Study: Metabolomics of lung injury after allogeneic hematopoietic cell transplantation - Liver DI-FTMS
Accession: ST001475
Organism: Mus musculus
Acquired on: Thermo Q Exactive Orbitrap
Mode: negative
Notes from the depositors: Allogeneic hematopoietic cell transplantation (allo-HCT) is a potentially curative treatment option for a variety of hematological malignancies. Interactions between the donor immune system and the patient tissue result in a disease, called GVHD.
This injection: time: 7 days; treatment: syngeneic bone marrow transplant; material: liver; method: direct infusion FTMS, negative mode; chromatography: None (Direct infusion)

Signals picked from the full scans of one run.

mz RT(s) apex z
1542.719 53 4.1e4 -
827.588 63 4.8e4 -
641.524 63 3.7e4 -
872.575 63 3.3e4 -
724.990 69 9.2e4 -
822.530 85 6.4e4 -
720.861 85 3.6e4 -
750.546 85 3.4e4 -
803.579 85 3.3e4 -
852.583 90 4.5e4 -
873.531 90 4.2e4 -
661.529 90 3.7e4 -
657.497 90 3.6e4 -
434.971 90 3.3e4 -
868.564 106 7.0e4 -
641.533 106 3.2e4 -
677.493 106 2.9e4 -
293.180 112 3.1e4 -
737.496 117 3.0e4 -
220.179 123 3.7e4 -
660.525 123 3.7e4 -
793.549 123 3.7e4 -
895.735 128 2.8e4 -
724.990 139 7.7e4 -
744.530 139 3.5e4 -
855.584 139 2.6e4 -
578.303 139 2.6e4 -
828.584 144 3.6e4 -
829.594 144 3.2e4 -
717.621 144 2.9e4 -
800.560 155 8.2e4 -
849.571 155 8.0e4 -
1093.886 155 3.8e4 -
897.742 155 3.2e4 -
1540.794 155 3.1e4 -
1447.968 155 3.0e4 -
631.481 160 3.3e4 -
872.576 160 3.1e4 -
892.719 160 2.7e4 -
748.523 166 3.0e4 -
